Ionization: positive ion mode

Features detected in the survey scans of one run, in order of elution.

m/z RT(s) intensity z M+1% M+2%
646.620 994 5.3e1 - - -
371.281 994 2.7e1 - - -
687.662 994 2.0e1 - - -
492.457 994 1.9e1 - - -
596.609 994 5.6e1 - - -
540.549 994 4.9e1 - - -
664.667 994 4.3e1 - - -
565.547 994 4.1e1 - - -
613.542 994 3.2e1 - - -
612.199 994 3.2e1 - - -
102.129 994 2.8e1 - - -
625.643 994 2.7e1 - - -
143.960 994 2.6e1 - - -
341.268 994 2.6e1 - - -
371.272 994 2.5e1 - - -
671.637 994 1.7e1 - - -
355.280 994 1.6e1 - - -
625.200 994 1.6e1 - - -
605.434 994 1.4e1 - - -
415.308 994 1.4e1 - - -
628.575 995 3.4e1 - - -
716.706 995 1.9e1 - - -
495.469 995 1.6e1 - - -
407.331 995 1.4e1 - - -
678.684 996 3.2e1 - - -
718.708 996 2.5e1 - - -
184.985 996 2.2e1 - - -
645.605 996 2.2e1 - - -
656.588 996 3.0e1 - - -
573.430 996 2.6e1 - - -
139.992 996 2.0e1 - - -
541.556 996 1.6e1 - - -
650.663 997 4.8e1 - - -
530.437 997 2.9e1 - - -
557.457 997 1.9e1 - - -
669.589 997 1.6e1 - - -
546.503 997 3.1e1 - - -
563.539 997 2.9e1 - - -
487.367 997 2.3e1 - - -
341.273 997 1.9e1 - - -
463.400 997 1.2e1 - - -
524.508 998 5.2e1 - - -
577.549 998 4.3e1 - - -
560.513 998 4.1e1 - - -
616.568 998 3.4e1 - - -
670.631 998 3.1e1 - - -
601.543 998 2.9e1 - - -
497.474 998 1.9e1 - - -
648.639 999 4.8e1 - - -
589.536 999 3.9e1 - - -
496.482 999 2.9e1 - - -
523.499 999 2.8e1 - - -
649.651 999 2.7e1 - - -
558.493 999 2.7e1 - - -
445.325 999 2.5e1 - - -
662.662 999 4.8e1 - - -
385.289 999 3.0e1 - - -
657.625 999 1.6e1 - - -
438.379 999 1.5e1 - - -
436.345 1000 5.5e1 - - -
630.595 1000 4.7e1 - - -
401.292 1000 3.8e1 - - -
658.628 1000 3.8e1 - - -
102.093 1000 1.7e1 - - -
676.658 1000 4.6e1 - - -
489.339 1000 2.1e1 - - -
397.344 1000 2.0e1 - - -
805.554 1001 4.2e1 - - -
422.334 1001 3.1e1 - - -
533.479 1001 2.5e1 - - -
611.625 1001 2.4e1 - - -
679.668 1001 2.4e1 - - -
143.965 1001 1.6e1 - - -
715.584 1001 1.1e1 - - -
564.540 1001 5.5e1 - - -
399.317 1001 3.0e1 - - -
445.311 1001 2.9e1 - - -
531.458 1001 2.1e1 - - -
339.349 1001 1.8e1 - - -
667.695 1001 1.6e1 - - -
589.555 1002 3.3e1 - - -
575.529 1002 3.0e1 - - -
443.336 1002 2.6e1 - - -
598.610 1002 2.3e1 - - -
718.725 1002 1.8e1 - - -
515.420 1002 1.4e1 - - -
543.457 1002 1.4e1 - - -
583.590 1002 3.1e1 - - -
684.630 1002 2.7e1 - - -
535.483 1002 2.5e1 - - -
585.485 1002 1.4e1 - - -
579.556 1003 4.0e1 - - -
600.547 1003 3.0e1 - - -
217.107 1003 2.7e1 - - -
542.563 1003 1.7e1 - - -
550.530 1003 5.5e1 - - -
562.533 1003 5.5e1 - - -
588.551 1003 4.3e1 - - -
494.461 1003 2.2e1 - - -
380.338 1003 1.1e1 - - -
646.628 1004 5.4e1 - - -
610.626 1004 5.2e1 - - -
565.541 1004 3.7e1 - - -
551.526 1004 3.1e1 - - -
663.469 1004 3.0e1 - - -
385.292 1004 2.9e1 - - -
587.514 1004 2.9e1 - - -
570.599 1004 2.6e1 - - -
607.597 1004 4.8e1 - - -
595.591 1004 3.8e1 - - -
401.286 1004 3.7e1 - - -
660.641 1004 3.6e1 - - -
512.512 1004 3.5e1 - - -
406.334 1004 3.1e1 - - -
523.487 1004 2.2e1 - - -
577.534 1005 4.1e1 - - -
644.614 1005 3.4e1 - - -
617.563 1005 3.2e1 - - -
616.569 1005 5.2e1 - - -
602.565 1005 5.2e1 - - -
635.612 1005 4.2e1 - - -
146.982 1005 3.4e1 - - -
429.321 1005 2.9e1 - - -
518.461 1005 2.1e1 - - -
720.743 1005 2.1e1 - - -
654.694 1005 1.5e1 - - -
261.132 1005 1.2e1 - - -
554.562 1006 5.2e1 - - -
603.551 1006 4.6e1 - - -
357.263 1006 4.5e1 - - -
562.526 1006 4.3e1 - - -
630.587 1006 4.2e1 - - -
633.603 1006 4.1e1 - - -
601.545 1006 3.4e1 - - -
600.535 1006 3.3e1 - - -
615.552 1006 3.3e1 - - -
313.235 1006 3.0e1 - - -
527.526 1006 1.8e1 - - -
477.415 1006 1.8e1 - - -
436.342 1006 1.8e1 - - -
685.645 1006 1.4e1 - - -
593.570 1006 4.8e1 - - -
553.543 1006 3.3e1 - - -
692.693 1006 3.0e1 - - -
686.660 1006 2.7e1 - - -
571.489 1006 2.4e1 - - -
521.485 1006 2.3e1 - - -
648.631 1007 5.6e1 - - -
588.539 1007 4.6e1 - - -
536.509 1007 4.4e1 - - -
171.147 1007 1.1e1 - - -
703.562 1007 1.9e1 - - -
749.554 1007 1.2e1 - - -
716.696 1008 2.9e1 - - -
583.603 1008 2.4e1 - - -
341.271 1008 2.3e1 - - -
493.441 1008 1.9e1 - - -
498.391 1008 9.1e0 - - -
609.613 1008 4.0e1 - - -
619.595 1008 3.6e1 - - -
678.690 1008 3.1e1 - - -
124.090 1008 1.6e1 - - -
183.192 1008 7.1e0 - - -
702.685 1009 3.0e1 - - -
445.304 1009 2.2e1 - - -
519.451 1009 2.1e1 - - -
671.637 1009 1.5e1 - - -
182.192 1009 5.0e1 - - -
676.662 1009 4.4e1 - - -
547.490 1009 3.3e1 - - -
551.537 1009 2.7e1 - - -
526.533 1010 4.3e1 - - -
591.560 1010 3.8e1 - - -
631.599 1010 2.7e1 - - -
507.468 1010 2.1e1 - - -
359.236 1010 1.6e1 - - -
692.704 1010 3.4e1 - - -
623.623 1010 3.2e1 - - -
498.497 1010 2.6e1 - - -
661.654 1010 2.4e1 - - -
327.244 1010 1.4e1 - - -
765.574 1010 1.2e1 - - -
147.932 1010 1.0e1 - - -
579.563 1011 4.7e1 - - -
574.520 1011 3.9e1 - - -
541.127 1011 4.7e1 - - -
674.653 1011 4.5e1 - - -
575.525 1011 3.8e1 - - -
577.545 1011 3.6e1 - - -
386.300 1011 1.1e1 - - -
464.419 1011 9.1e0 - - -
554.567 1012 4.0e1 - - -
414.276 1012 4.0e1 - - -
678.690 1012 3.9e1 - - -
512.512 1012 3.0e1 - - -
496.499 1012 2.2e1 - - -
732.729 1012 1.7e1 - - -
102.095 1012 1.6e1 - - -
560.521 1012 3.7e1 - - -
550.179 1012 2.8e1 - - -
720.737 1012 2.1e1 - - -
261.136 1012 1.9e1 - - -
557.468 1012 1.8e1 - - -
605.408 1012 1.3e1 - - -
550.536 1013 5.0e1 - - -
538.529 1013 4.6e1 - - -
672.640 1013 3.7e1 - - -
586.529 1013 2.8e1 - - -
712.659 1013 2.6e1 - - -
569.575 1013 2.5e1 - - -
380.330 1013 1.5e1 - - -
279.160 1013 1.4e1 - - -
591.554 1013 4.4e1 - - -
521.486 1013 2.6e1 - - -
531.380 1013 1.5e1 - - -
624.636 1014 4.9e1 - - -
556.584 1014 2.6e1 - - -
519.459 1014 2.3e1 - - -
558.499 1014 2.2e1 - - -
512.408 1014 1.9e1 - - -
454.401 1014 1.4e1 - - -
170.096 1014 1.4e1 - - -
522.499 1014 3.6e1 - - -
445.319 1014 3.1e1 - - -
217.106 1014 3.0e1 - - -
313.245 1014 2.9e1 - - -
549.510 1014 2.7e1 - - -
466.414 1014 2.1e1 - - -
694.482 1014 1.5e1 - - -
581.579 1015 4.6e1 - - -
645.603 1015 3.1e1 - - -
584.613 1015 2.5e1 - - -
677.677 1015 2.5e1 - - -
521.479 1015 2.3e1 - - -
424.369 1015 1.3e1 - - -
540.548 1015 4.4e1 - - -
494.463 1015 2.4e1 - - -
136.021 1015 1.8e1 - - -
529.445 1015 1.7e1 - - -
407.324 1015 1.6e1 - - -
479.426 1015 1.0e1 - - -
658.616 1016 4.3e1 - - -
666.673 1016 3.4e1 - - -
510.499 1016 3.3e1 - - -
584.497 1016 2.1e1 - - -
733.562 1016 2.0e1 - - -
136.026 1016 1.8e1 - - -
484.481 1016 1.6e1 - - -
603.559 1016 4.5e1 - - -
670.624 1016 3.3e1 - - -
617.565 1016 3.3e1 - - -
760.748 1016 1.4e1 - - -
607.592 1017 5.0e1 - - -
577.537 1017 4.5e1 - - -
443.333 1017 2.9e1 - - -
587.520 1017 2.7e1 - - -
668.617 1017 2.7e1 - - -
506.459 1017 2.5e1 - - -
750.520 1017 2.2e1 - - -
429.321 1017 2.1e1 - - -
493.453 1017 1.6e1 - - -
756.631 1017 1.2e1 - - -
621.610 1017 4.5e1 - - -
535.492 1017 3.1e1 - - -
547.487 1017 2.6e1 - - -
485.375 1017 2.3e1 - - -
452.410 1017 7.1e0 - - -
577.551 1018 4.5e1 - - -
539.533 1018 3.6e1 - - -
581.566 1018 3.5e1 - - -
601.544 1018 3.1e1 - - -
653.670 1018 2.3e1 - - -
728.676 1018 2.0e1 - - -
102.091 1018 1.7e1 - - -
567.559 1018 4.3e1 - - -
523.499 1018 3.5e1 - - -
688.670 1018 3.3e1 - - -
728.591 1018 1.9e1 - - -
408.371 1018 1.8e1 - - -
478.436 1018 1.1e1 - - -
533.482 1019 2.7e1 - - -
691.696 1019 2.6e1 - - -
570.590 1019 2.6e1 - - -
473.349 1019 2.2e1 - - -
573.495 1019 3.6e1 - - -
649.636 1019 2.9e1 - - -
487.346 1019 2.5e1 - - -
614.544 1020 4.1e1 - - -
102.089 1020 2.4e1 - - -
265.967 1020 1.6e1 - - -
685.449 1020 3.2e1 - - -
597.507 1020 3.1e1 - - -
175.148 1020 2.3e1 - - -
401.286 1021 4.1e1 - - -
659.621 1021 2.7e1 - - -
706.715 1021 2.4e1 - - -
644.610 1021 4.7e1 - - -
960.571 1021 4.5e1 1 41 -
697.654 1021 3.1e1 - - -
613.521 1021 2.9e1 - - -
955.630 1022 1.6e1 - - -
680.693 1022 4.4e1 - - -
623.632 1022 4.4e1 - - -
570.599 1022 4.4e1 - - -
619.605 1022 4.3e1 - - -
621.599 1022 4.1e1 - - -
609.612 1022 4.1e1 - - -
537.509 1022 3.4e1 - - -
698.643 1022 3.3e1 1 63 -
627.539 1022 2.6e1 - - -
717.728 1022 1.3e1 - - -
563.526 1023 4.7e1 - - -
758.741 1023 1.9e1 - - -
393.301 1023 1.9e1 - - -
454.431 1023 1.3e1 - - -
536.522 1023 5.2e1 - - -
522.507 1023 5.0e1 - - -
551.533 1023 4.8e1 - - -
525.517 1023 3.1e1 - - -
643.590 1023 2.7e1 - - -
954.618 1023 2.2e1 - - -
111.019 1023 1.7e1 - - -
628.577 1024 5.0e1 - - -
625.653 1024 3.9e1 - - -
684.638 1024 3.1e1 - - -
341.261 1024 2.7e1 - - -
506.469 1024 2.6e1 - - -
498.495 1024 2.4e1 - - -
591.568 1024 5.5e1 - - -
628.565 1024 4.5e1 - - -
587.526 1024 4.4e1 - - -
357.262 1024 4.4e1 - - -
635.634 1024 4.3e1 - - -
692.704 1024 3.9e1 - - -
698.655 1024 3.2e1 - - -
507.454 1024 3.0e1 - - -
371.278 1024 2.8e1 - - -
527.431 1024 2.0e1 - - -
577.375 1024 1.2e1 - - -
605.571 1025 5.4e1 - - -
551.527 1025 4.7e1 - - -
561.502 1025 3.6e1 - - -
531.387 1025 3.3e1 - - -
519.473 1025 2.8e1 - - -
528.421 1025 2.3e1 - - -
765.532 1025 1.9e1 - - -
548.507 1025 5.4e1 - - -
633.612 1025 5.2e1 - - -
589.549 1025 5.0e1 - - -
567.559 1025 4.7e1 - - -
406.327 1025 4.5e1 - - -
518.466 1025 2.0e1 - - -
524.512 1026 5.2e1 - - -
565.537 1026 4.9e1 - - -
103.956 1026 2.7e1 - - -
708.715 1026 2.4e1 - - -
774.793 1026 1.1e1 - - -
647.616 1026 5.0e1 - - -
572.505 1026 4.7e1 - - -
574.533 1026 4.6e1 - - -
496.488 1026 3.4e1 - - -
217.108 1026 3.0e1 - - -
129.987 1026 2.5e1 - - -
653.669 1026 2.3e1 - - -
579.563 1027 5.2e1 - - -
702.681 1027 4.3e1 - - -
631.593 1027 4.2e1 - - -
391.284 1027 3.9e1 - - -
555.560 1027 3.4e1 - - -
545.478 1027 2.8e1 - - -
526.534 1027 5.3e1 - - -
542.556 1027 2.6e1 - - -
479.440 1027 1.7e1 - - -
474.370 1027 1.4e1 - - -
637.632 1028 4.9e1 - - -
573.509 1028 3.9e1 - - -
429.318 1028 3.8e1 - - -
385.292 1028 3.5e1 - - -
519.463 1028 2.9e1 - - -
746.582 1028 1.7e1 - - -
386.304 1028 1.3e1 - - -
510.500 1028 5.5e1 - - -
534.505 1028 4.5e1 - - -
629.578 1028 3.5e1 - - -
659.647 1028 3.5e1 - - -
581.577 1029 5.5e1 - - -
688.671 1029 5.2e1 - - -
401.291 1029 5.1e1 - - -
690.682 1029 5.0e1 - - -
672.638 1029 4.9e1 - - -
357.267 1029 4.7e1 - - -
563.522 1029 4.4e1 - - -
520.484 1029 3.6e1 - - -
585.504 1029 3.3e1 - - -
528.547 1029 2.6e1 - - -
484.493 1029 2.0e1 - - -
158.961 1029 1.5e1 - - -
304.980 1029 1.3e1 - - -
579.567 1029 5.3e1 - - -
445.317 1029 4.4e1 - - -
